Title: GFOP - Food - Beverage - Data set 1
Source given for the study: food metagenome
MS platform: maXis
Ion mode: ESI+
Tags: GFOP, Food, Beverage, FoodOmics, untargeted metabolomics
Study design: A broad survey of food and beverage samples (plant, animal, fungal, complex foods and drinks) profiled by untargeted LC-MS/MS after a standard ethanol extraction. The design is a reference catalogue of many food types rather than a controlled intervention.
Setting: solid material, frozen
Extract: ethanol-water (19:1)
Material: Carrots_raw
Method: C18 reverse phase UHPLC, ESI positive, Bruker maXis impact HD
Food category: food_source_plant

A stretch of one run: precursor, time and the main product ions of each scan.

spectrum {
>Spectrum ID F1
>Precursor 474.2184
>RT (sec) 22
# M/Z,RelativeIntensity
86.0973,38
132.1017,100
133.1053,9
136.0616,14
268.1033,7
}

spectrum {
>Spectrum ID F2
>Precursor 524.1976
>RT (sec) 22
# M/Z,RelativeIntensity
119.0498,6
123.0440,13
136.0757,76
137.0775,7
147.0435,11
165.0544,95
166.0585,12
182.0811,100
183.0851,15
}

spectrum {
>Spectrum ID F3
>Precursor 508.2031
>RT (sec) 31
# M/Z,RelativeIntensity
120.0808,90
121.0832,11
131.0482,3
149.0603,8
166.0863,100
167.0895,10
}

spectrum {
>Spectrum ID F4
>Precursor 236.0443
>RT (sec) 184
# M/Z,RelativeIntensity
81.0347,4
98.9761,4
99.0426,4
109.0330,4
110.9718,6
119.0192,7
127.0390,81
128.0416,5
128.9864,7
142.9987,6
145.0150,4
146.9968,6
157.0184,5
161.0119,5
164.9849,39
182.9964,70
183.9991,5
201.0075,100
202.0116,4
219.0155,46
}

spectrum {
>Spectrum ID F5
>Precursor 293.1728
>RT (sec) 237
# M/Z,RelativeIntensity
136.0622,20
293.1716,100
}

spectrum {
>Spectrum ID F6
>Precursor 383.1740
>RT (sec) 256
# M/Z,RelativeIntensity
211.0652,16
217.0727,3
229.0742,53
247.0844,100
248.0867,10
}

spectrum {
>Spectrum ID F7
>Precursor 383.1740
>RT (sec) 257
# M/Z,RelativeIntensity
211.0641,11
217.0753,6
229.0753,53
247.0853,100
248.0917,12
}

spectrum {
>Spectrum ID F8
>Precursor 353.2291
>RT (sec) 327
# M/Z,RelativeIntensity
187.0756,5
229.0756,5
247.0861,8
351.2177,18
353.2304,100
}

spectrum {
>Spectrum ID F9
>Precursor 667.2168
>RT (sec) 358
# M/Z,RelativeIntensity
121.0290,8
291.1057,3
323.1257,8
483.1317,6
540.0046,3
622.0266,100
623.0298,16
624.0339,4
667.2142,31
}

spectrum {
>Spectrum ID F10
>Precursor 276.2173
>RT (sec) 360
# M/Z,RelativeIntensity
119.0876,2
123.0666,4
149.0773,7
150.0904,5
164.0936,5
176.0923,9
177.0995,11
190.1070,2
274.2746,4
276.2180,100
}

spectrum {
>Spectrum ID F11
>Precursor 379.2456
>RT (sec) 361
# M/Z,RelativeIntensity
297.1372,7
379.2445,100
}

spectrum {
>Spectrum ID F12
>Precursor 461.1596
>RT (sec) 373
# M/Z,RelativeIntensity
121.0295,13
122.0364,5
133.0644,4
137.0595,85
138.0635,9
161.0596,35
162.0642,4
199.0760,23
203.0849,12
220.0878,5
231.0800,32
232.0862,13
248.0816,15
249.0880,5
259.0752,36
260.0815,29
261.0864,7
263.1061,32
264.1088,8
276.0772,22
277.0830,11
291.1008,100
292.1069,39
293.0839,5
293.1115,6
308.1036,7
323.1268,20
324.1301,5
}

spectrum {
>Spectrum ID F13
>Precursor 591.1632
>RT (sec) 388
# M/Z,RelativeIntensity
109.0639,8
135.1195,5
137.0598,77
138.0629,11
161.0575,32
162.0634,11
169.0663,40
233.0982,18
261.0894,100
262.0950,16
263.0955,6
284.0767,6
293.1169,52
294.1185,17
295.1197,10
315.0982,36
316.1003,9
337.2667,5
369.2016,8
}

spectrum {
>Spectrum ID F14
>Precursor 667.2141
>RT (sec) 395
# M/Z,RelativeIntensity
121.0279,6
147.0431,28
147.0783,3
148.0432,4
151.0778,3
157.0628,4
161.0585,16
163.0754,4
175.0775,7
179.0705,24
180.0717,4
189.0939,4
207.1014,84
208.1049,18
229.0837,5
291.1037,5
323.1325,5
359.1693,3
540.0043,4
622.0308,100
623.0355,15
624.0331,5
667.2179,7
}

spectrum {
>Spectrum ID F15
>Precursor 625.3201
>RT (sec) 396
# M/Z,RelativeIntensity
477.9881,5
540.0063,13
558.0154,3
622.0292,100
623.0318,25
}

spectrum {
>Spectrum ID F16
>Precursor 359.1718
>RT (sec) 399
# M/Z,RelativeIntensity
97.0276,9
98.9750,8
118.0282,7
128.9862,9
131.0007,42
143.0045,9
147.0330,26
149.0121,42
156.0364,100
158.9975,14
167.0219,24
173.0135,8
177.0086,25
182.0314,8
189.0060,19
191.0225,20
203.0167,8
219.0175,8
228.0601,16
237.0250,11
237.0670,18
278.1455,18
279.0434,8
293.0508,14
311.0609,21
337.2060,31
337.2719,7
359.1687,11
}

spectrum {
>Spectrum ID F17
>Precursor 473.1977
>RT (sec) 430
# M/Z,RelativeIntensity
136.9293,13
154.9440,15
172.9575,5
190.9631,11
192.9572,6
210.9712,9
228.9797,17
246.9915,8
319.1974,6
337.2051,18
355.2123,6
417.1614,7
455.1871,15
473.1964,100
}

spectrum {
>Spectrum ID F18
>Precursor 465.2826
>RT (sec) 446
# M/Z,RelativeIntensity
95.0853,7
98.9843,4
109.1004,5
121.1006,3
123.1190,5
127.0156,18
133.0999,3
135.1170,4
155.0098,6
161.1356,3
183.0415,6
201.0543,4
263.2378,4
337.2736,100
338.2758,21
339.2839,3
465.2891,5
}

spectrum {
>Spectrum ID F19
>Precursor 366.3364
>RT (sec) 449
# M/Z,RelativeIntensity
81.0712,6
95.0865,9
109.1015,4
307.2622,100
308.2661,20
366.3371,18
}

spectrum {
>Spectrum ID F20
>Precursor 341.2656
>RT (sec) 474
# M/Z,RelativeIntensity
283.2627,47
284.2644,9
293.2084,8
294.2122,4
341.2666,100
}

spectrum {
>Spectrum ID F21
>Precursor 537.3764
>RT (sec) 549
# M/Z,RelativeIntensity
134.1097,5
199.1520,6
223.0925,7
225.1100,16
255.2085,5
313.2705,8
535.3591,19
537.3757,100
}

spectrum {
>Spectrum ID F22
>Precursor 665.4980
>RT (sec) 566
# M/Z,RelativeIntensity
313.2732,4
353.2300,12
354.2308,4
407.2403,2
409.2541,11
410.2696,2
622.0208,6
662.4704,3
663.4740,15
665.4951,100
}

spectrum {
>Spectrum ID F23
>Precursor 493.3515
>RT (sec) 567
# M/Z,RelativeIntensity
165.0907,5
181.0834,15
313.2740,11
493.3504,100
}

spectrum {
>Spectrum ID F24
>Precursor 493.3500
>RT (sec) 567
# M/Z,RelativeIntensity
165.0937,5
181.0826,15
237.1052,5
313.2786,6
493.3491,100
}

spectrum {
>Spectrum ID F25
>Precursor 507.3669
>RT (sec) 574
# M/Z,RelativeIntensity
195.0978,12
251.1246,7
313.2710,7
365.1048,5
507.3639,100
}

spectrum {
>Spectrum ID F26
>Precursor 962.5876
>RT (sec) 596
# M/Z,RelativeIntensity
335.2534,1
337.2738,2
681.3458,5
682.3513,1
683.3625,5
684.3662,2
962.5905,100
}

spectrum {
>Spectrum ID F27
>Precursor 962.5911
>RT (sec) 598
# M/Z,RelativeIntensity
335.2556,2
336.2608,1
337.2686,2
338.2734,2
339.2830,1
681.3491,6
682.3494,2
683.3596,8
684.3652,3
799.5331,2
962.5906,100
}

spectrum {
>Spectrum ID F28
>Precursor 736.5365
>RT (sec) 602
# M/Z,RelativeIntensity
120.9665,14
121.1007,4
123.1165,4
135.1159,5
147.1172,5
263.2395,5
306.2825,7
317.2455,6
437.2138,6
439.2206,7
455.2190,5
595.4716,25
596.4741,9
597.4876,58
598.4910,18
599.4926,7
601.5242,13
619.4705,100
620.4746,38
621.4774,11
635.4747,5
637.4847,14
717.4507,72
718.4498,22
719.4544,6
733.4973,6
734.4934,5
736.5302,51
}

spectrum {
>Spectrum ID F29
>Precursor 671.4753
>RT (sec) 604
# M/Z,RelativeIntensity
107.0875,22
109.1007,13
135.1205,14
149.1320,18
151.1132,13
155.0096,20
239.2334,31
261.2187,21
313.2736,38
335.2189,56
337.2434,14
337.2766,19
338.2779,20
571.4682,13
572.4716,19
573.4843,100
574.4905,83
575.4995,36
576.5068,13
577.5194,15
581.3937,41
582.3830,22
669.4572,37
}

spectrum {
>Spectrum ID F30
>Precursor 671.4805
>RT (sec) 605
# M/Z,RelativeIntensity
95.0888,6
109.1004,6
123.1149,5
135.1141,7
227.1280,6
239.2394,11
259.2052,6
261.2188,14
262.2227,5
313.2734,19
314.2786,7
335.2169,7
336.2179,5
337.2748,6
365.1025,6
391.2437,8
545.4632,18
546.4599,12
571.4600,8
572.4722,7
573.4866,40
574.4921,21
575.4982,11
577.5156,6
668.4357,9
669.4669,11
671.4849,100
}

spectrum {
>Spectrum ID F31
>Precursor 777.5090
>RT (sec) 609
# M/Z,RelativeIntensity
115.0757,8
117.0922,10
135.1158,7
159.1138,7
175.1322,9
183.0417,16
184.0734,100
201.0534,9
233.1798,7
261.2173,12
317.2474,87
318.2519,13
319.2579,7
335.2587,42
336.2628,9
355.2615,13
373.2744,60
374.2763,20
389.2525,10
391.2834,24
447.2921,7
505.3339,14
563.3781,7
595.4744,7
621.4185,9
651.4979,84
652.5032,43
653.5098,15
}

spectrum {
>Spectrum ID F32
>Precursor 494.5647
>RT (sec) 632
# M/Z,RelativeIntensity
187.0355,4
242.2828,4
399.8120,4
492.5452,6
494.5641,100
}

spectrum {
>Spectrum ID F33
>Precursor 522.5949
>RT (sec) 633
# M/Z,RelativeIntensity
270.3167,3
522.5988,100
}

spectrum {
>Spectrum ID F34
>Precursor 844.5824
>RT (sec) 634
# M/Z,RelativeIntensity
117.0967,2
118.0878,2
124.0867,16
125.0757,3
157.1199,3
261.2212,2
273.1888,2
343.1362,2
389.2535,3
447.2878,3
463.2401,2
465.2376,3
467.2520,2
505.3316,4
519.1551,2
563.3781,4
564.3754,3
573.4890,4
597.4890,13
598.4903,6
621.4206,3
679.4573,3
737.5058,4
753.4846,3
795.5523,5
841.5724,4
842.5765,2
844.5797,100
}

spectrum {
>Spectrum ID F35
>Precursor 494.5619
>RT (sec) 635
# M/Z,RelativeIntensity
187.0346,4
242.2499,3
492.5496,7
494.5597,100
}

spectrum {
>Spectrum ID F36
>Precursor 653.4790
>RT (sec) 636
# M/Z,RelativeIntensity
317.2101,15
318.2157,4
373.2473,4
650.4921,3
653.4766,100
}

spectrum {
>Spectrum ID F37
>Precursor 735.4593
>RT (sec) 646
# M/Z,RelativeIntensity
120.9666,6
263.2334,5
337.2724,10
595.4749,8
597.4896,58
598.4890,7
635.4680,4
637.4777,100
638.4832,38
639.4958,11
733.5121,5
735.4561,48
}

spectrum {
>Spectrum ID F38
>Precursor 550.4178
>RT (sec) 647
# M/Z,RelativeIntensity
95.0787,45
107.0882,81
133.1015,53
145.1070,57
157.0994,46
159.1154,87
171.1173,44
493.9987,100
548.0500,78
550.4154,61
}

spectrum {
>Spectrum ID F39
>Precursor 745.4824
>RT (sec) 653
# M/Z,RelativeIntensity
135.1160,3
148.9975,100
167.0077,8
261.2238,4
335.2559,4
465.2365,10
466.2396,3
467.2522,7
485.2611,3
573.4866,36
574.4927,15
576.4937,3
597.4890,29
598.4904,16
599.4943,5
617.4544,5
618.4589,3
619.4706,72
620.4742,30
621.4762,9
637.4768,3
743.4608,5
745.4769,78
}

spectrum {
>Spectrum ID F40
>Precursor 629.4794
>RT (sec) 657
# M/Z,RelativeIntensity
313.2771,5
317.2103,31
318.2065,6
373.2404,8
585.5311,5
629.4741,100
}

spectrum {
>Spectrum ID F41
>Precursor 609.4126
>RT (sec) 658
# M/Z,RelativeIntensity
438.3015,3
447.2983,3
505.3340,4
607.4142,3
609.4139,100
}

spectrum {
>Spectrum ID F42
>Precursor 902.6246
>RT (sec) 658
# M/Z,RelativeIntensity
117.0903,3
157.1038,2
175.1264,2
186.1250,4
273.1841,3
331.2176,3
337.2732,3
389.2568,3
447.2810,2
505.3373,5
563.3757,4
621.4153,4
637.4786,3
679.4684,3
680.4686,2
735.4827,2
737.4992,5
738.5146,2
795.5338,3
853.5847,3
900.1410,2
902.6216,100
}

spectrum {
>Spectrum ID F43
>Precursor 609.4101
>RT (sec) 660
# M/Z,RelativeIntensity
365.0892,4
380.2442,5
447.2940,8
505.3280,7
607.4117,5
609.4124,100
}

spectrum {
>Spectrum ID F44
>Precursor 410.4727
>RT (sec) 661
# M/Z,RelativeIntensity
242.2868,3
408.4226,11
410.4719,100
}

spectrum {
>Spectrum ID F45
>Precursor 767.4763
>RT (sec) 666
# M/Z,RelativeIntensity
135.1197,4
176.9944,3
184.0730,9
195.0027,100
196.0035,4
323.1903,4
465.2356,4
467.2467,4
487.2207,4
573.4900,17
574.4948,5
595.4591,8
597.4760,8
598.4978,3
765.4271,4
765.5212,4
767.4688,57
}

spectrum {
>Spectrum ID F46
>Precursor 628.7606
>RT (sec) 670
# M/Z,RelativeIntensity
99.0794,3
279.2306,3
313.2742,11
314.2773,4
319.2236,13
320.2210,2
353.2701,4
375.2473,7
376.2552,4
380.2498,2
389.2488,5
447.2900,4
505.3333,5
591.4906,3
628.7595,100
}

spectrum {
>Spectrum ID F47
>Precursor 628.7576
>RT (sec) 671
# M/Z,RelativeIntensity
117.0974,3
161.1357,2
261.2218,3
313.2735,16
313.6968,2
314.2752,3
319.2247,22
320.2300,5
331.2093,3
353.2674,3
375.2498,16
376.2652,3
380.2448,2
409.2676,5
438.2852,3
447.3055,2
467.3009,4
496.3251,3
496.8340,2
505.3357,5
563.3839,3
591.4969,2
592.5109,2
621.4092,4
628.7595,100
}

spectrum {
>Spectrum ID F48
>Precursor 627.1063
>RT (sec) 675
# M/Z,RelativeIntensity
175.1360,13
389.2515,9
409.2718,9
505.3339,10
506.3403,9
542.0159,12
623.0300,12
624.0367,100
624.3812,11
625.0356,14
}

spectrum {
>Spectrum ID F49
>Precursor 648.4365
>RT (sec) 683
# M/Z,RelativeIntensity
351.2266,5
505.3396,5
621.4145,5
645.5297,5
646.5167,5
648.4402,100
}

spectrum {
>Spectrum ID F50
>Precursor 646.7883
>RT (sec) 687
# M/Z,RelativeIntensity
157.1035,36
380.2431,44
389.2462,57
438.2949,39
447.2923,82
496.3314,45
505.3385,100
525.3494,45
563.3743,93
621.4126,54
632.4229,38
}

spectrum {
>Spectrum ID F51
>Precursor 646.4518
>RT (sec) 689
# M/Z,RelativeIntensity
108.0860,55
175.1322,58
186.1213,48
215.1407,50
233.1738,51
342.7208,57
351.2408,55
380.2514,53
389.2494,58
409.2726,82
438.2832,89
438.7910,52
447.2919,100
467.3142,48
467.8149,79
496.3335,83
505.3324,52
533.3210,64
554.3696,58
554.8723,71
621.4164,69
622.4240,52
}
